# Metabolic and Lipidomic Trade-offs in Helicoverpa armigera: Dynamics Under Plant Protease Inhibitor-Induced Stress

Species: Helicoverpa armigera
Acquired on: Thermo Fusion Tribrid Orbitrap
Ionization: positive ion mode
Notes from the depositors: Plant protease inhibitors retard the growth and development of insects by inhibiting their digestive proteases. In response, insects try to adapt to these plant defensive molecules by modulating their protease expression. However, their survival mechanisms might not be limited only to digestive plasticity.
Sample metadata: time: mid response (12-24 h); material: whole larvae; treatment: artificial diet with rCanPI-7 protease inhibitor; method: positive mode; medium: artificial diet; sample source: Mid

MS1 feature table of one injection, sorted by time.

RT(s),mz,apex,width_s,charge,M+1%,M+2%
439,560.428,1.3e5,9,1,51,-
439,748.508,1.2e5,23,1,38,-
439,664.381,1.1e5,36,1,47,-
439,707.553,1.1e5,11,-,-,-
439,511.252,1.1e5,15,-,-,-
439,615.953,1.0e5,9,-,-,-
439,752.481,8.8e4,11,-,-,-
439,1022.649,8.5e4,7,-,-,-
439,936.614,7.8e4,7,-,-,-
439,437.339,7.3e4,15,-,-,-
439,754.542,7.1e4,13,-,-,-
439,779.525,6.7e4,21,2,98,-
439,335.183,6.6e4,28,-,-,-
439,606.469,6.2e4,27,-,-,-
439,499.266,6.1e4,7,-,-,-
441,1036.684,1.4e6,9,1,62,22
441,631.359,1.2e6,13,1,44,11
441,1058.666,9.5e5,13,1,58,21
441,676.417,9.0e5,15,1,45,15
441,612.428,3.5e5,20,2,67,-
441,341.303,3.0e5,15,1,19,-
441,654.511,2.0e5,11,-,-,-
441,638.495,1.3e5,34,1,47,-
441,1080.648,1.3e5,15,1,58,-
441,443.265,1.2e5,13,-,-,-
441,470.418,6.7e4,35,-,-,-
443,593.439,1.0e5,11,-,-,-
446,780.550,2.5e5,19,1,54,-
446,647.449,1.7e5,19,2,57,-
446,590.415,1.7e5,20,2,84,-
446,806.548,1.3e5,17,1,47,-
446,856.631,1.1e5,17,1,60,-
446,757.515,6.5e4,20,-,-,-
448,725.504,4.7e5,13,1,48,-
448,625.436,4.2e5,13,2,62,-
448,832.565,3.0e5,20,1,55,-
448,336.324,2.2e5,20,1,28,-
448,948.614,1.5e5,11,1,78,-
448,778.484,1.2e5,13,1,55,-
448,358.306,1.2e5,7,-,-,-
448,610.486,1.2e5,11,1,37,-
448,747.485,1.1e5,13,1,36,-
448,571.425,1.0e5,11,2,68,-
448,670.522,9.9e4,26,1,49,-
448,482.454,7.1e4,37,-,-,-
448,735.501,7.0e4,19,2,61,-
448,1162.797,6.5e4,17,1,63,-
448,423.283,6.1e4,15,-,-,-
452,953.570,8.0e4,15,1,74,-
452,414.355,6.4e4,13,-,-,-
452,854.548,6.4e4,17,-,-,-
452,568.402,6.1e4,17,2,64,-
452,377.339,6.0e4,15,-,-,-
454,603.423,6.4e5,13,2,76,-
454,590.511,1.9e5,13,1,43,-
454,1188.813,1.5e5,15,1,60,-
454,527.400,1.0e5,9,2,54,-
454,566.459,1.0e5,11,1,32,-
454,890.600,7.7e4,17,2,82,-
454,549.413,7.6e4,13,-,-,-
454,808.574,7.5e4,17,1,45,-
454,812.605,7.3e4,15,1,50,-
454,533.378,6.8e4,15,-,-,-
454,528.423,6.0e4,17,-,-,-
458,411.263,6.5e5,17,1,25,-
458,955.585,6.0e5,9,1,65,22
458,484.352,2.5e5,17,1,34,-
458,788.539,1.9e5,20,1,50,-
458,868.587,1.5e5,13,2,100,-
458,1027.606,8.9e4,7,1,64,-
458,1022.648,8.3e4,9,1,71,-
458,971.557,6.8e4,9,1,86,-
458,638.532,6.5e4,15,-,-,-
458,512.383,6.3e4,9,-,-,-
459,581.410,1.1e6,11,2,70,-
459,950.630,5.9e5,9,1,58,21
459,840.568,4.6e5,11,1,46,10
459,1144.787,2.9e5,13,1,61,26
459,846.574,2.6e5,15,2,93,-
459,522.433,1.1e5,9,-,-,-
459,505.387,7.4e4,11,-,-,-
459,583.426,7.3e4,9,2,52,-
461,436.339,1.2e5,48,-,-,-
463,413.264,8.7e5,33,1,26,3
463,824.561,4.0e5,17,2,79,-
463,494.358,3.5e5,15,1,27,-
463,353.339,1.5e5,15,1,24,-
463,440.444,1.2e5,17,1,29,-
465,925.515,1.4e6,31,1,50,-
465,559.397,1.1e6,15,2,63,-
465,1100.760,8.1e5,13,1,63,24
465,539.311,7.8e5,26,1,31,5
465,546.343,7.1e5,11,1,30,5
465,942.542,5.1e5,31,1,48,14
465,397.380,2.6e5,13,1,31,-
465,628.417,2.1e5,11,1,44,-
465,725.564,1.7e5,17,1,46,-
465,279.157,1.3e5,18,1,18,-
465,743.272,1.2e5,31,1,51,-
465,776.540,1.1e5,19,1,55,-
465,295.261,1.1e5,15,-,-,-
465,429.238,8.0e4,39,1,29,-
465,563.369,7.6e4,15,-,-,-
467,687.527,5.1e5,28,1,43,12
467,802.548,4.9e5,17,2,102,-
467,607.298,4.0e5,26,1,32,-
467,675.285,2.5e5,31,1,29,-
467,561.413,1.1e5,13,2,59,-
467,263.235,9.8e4,20,-,-,-
467,665.257,7.0e4,30,-,-,-
467,478.407,6.7e4,13,-,-,-
471,814.555,8.8e5,24,1,54,-
471,780.534,7.2e5,15,2,87,-
471,496.373,2.2e5,15,1,27,-
471,907.505,1.2e5,76,-,-,-
471,616.526,1.2e5,15,-,-,-
471,661.512,1.1e5,28,1,44,-
471,664.511,9.6e4,31,1,33,-
471,597.269,9.1e4,30,-,-,-
471,437.444,7.2e4,17,-,-,-
471,859.582,6.8e4,17,2,90,-
472,537.384,8.9e5,15,2,52,-
472,393.295,2.9e5,26,1,25,-
472,448.376,2.2e5,13,1,30,-
472,470.454,2.0e5,24,-,-,-
472,1060.767,1.1e5,13,1,69,-
472,772.508,6.7e4,26,-,-,-
474,371.313,5.9e5,15,1,21,-
474,738.502,1.8e5,18,1,44,-
476,950.630,1.2e6,13,1,67,22
476,955.585,9.2e5,11,1,59,21
476,758.522,8.3e5,15,2,82,-
476,792.571,7.4e5,15,1,42,12
476,754.498,2.6e5,24,1,39,-
476,971.558,2.6e5,11,1,55,24
476,818.527,2.4e5,18,1,58,-
476,545.395,1.9e5,13,1,35,-
476,828.476,1.7e5,15,1,52,-
476,539.400,1.5e5,11,2,55,-
476,653.341,1.4e5,24,-,-,-
476,681.538,1.0e5,17,-,-,-
476,966.625,9.4e4,18,-,-,-
476,750.524,8.2e4,11,1,39,-
476,707.543,6.5e4,35,-,-,-
476,811.260,6.2e4,35,-,-,-
476,453.331,6.1e4,13,-,-,-
478,567.377,5.0e5,13,1,30,-
478,368.423,3.9e5,20,1,26,-
478,820.542,2.9e5,24,1,52,15
478,977.640,8.3e4,11,1,50,-
478,837.568,7.1e4,18,2,113,-
478,415.333,6.7e4,13,-,-,-
480,736.509,9.4e5,17,2,84,-
480,1016.741,3.0e5,13,1,56,16
480,515.371,2.0e5,11,2,61,-
480,801.569,9.2e4,20,-,-,-
480,594.418,6.6e4,15,2,82,-
480,471.457,6.0e4,31,-,-,-
482,437.321,1.1e5,15,1,21,-
482,593.392,1.1e5,15,1,29,-
483,714.496,9.0e5,17,2,87,-
483,957.565,8.7e4,11,1,56,-
483,952.609,7.6e4,13,1,73,-
483,579.496,6.8e4,15,1,40,-
485,762.490,4.3e5,13,1,55,16
485,793.543,1.0e5,18,2,98,-
485,816.057,8.4e4,17,-,-,-
487,528.495,1.2e6,20,1,36,7
487,692.483,9.3e5,17,2,74,-
487,972.714,4.6e5,13,1,59,-
487,770.529,1.1e5,18,-,-,-
487,379.355,9.3e4,22,1,34,-
487,954.625,7.0e4,13,1,53,-
489,471.380,1.1e5,28,1,42,-
489,959.579,7.5e4,13,1,63,-
491,670.470,8.7e5,19,2,71,-
491,531.348,1.4e5,28,-,-,-
491,771.530,1.3e5,24,2,80,-
491,442.350,1.0e5,13,-,-,-
491,645.493,8.4e4,24,1,40,-
491,659.496,6.4e4,28,-,-,-
493,924.656,1.4e6,17,1,54,17
493,508.272,9.3e4,26,-,-,-
493,476.370,8.0e4,24,-,-,-
493,671.974,7.6e4,17,-,-,-
493,929.612,6.1e4,9,1,42,-
495,928.688,5.7e5,15,1,53,17
495,568.424,1.1e5,17,1,52,-
498,648.457,5.8e5,17,2,69,-
498,1011.611,5.2e5,15,1,68,25
498,1027.585,1.7e5,11,1,76,-
498,340.355,1.6e5,17,-,-,-
498,484.434,1.3e5,7,-,-,-
498,454.459,1.2e5,17,-,-,-
498,749.517,9.3e4,15,2,83,-
498,727.503,6.8e4,13,-,-,-
500,1006.656,7.6e5,17,1,70,23
500,680.525,4.2e5,17,-,-,-
500,507.269,3.1e5,26,-,-,-
500,661.464,1.7e5,13,2,59,-
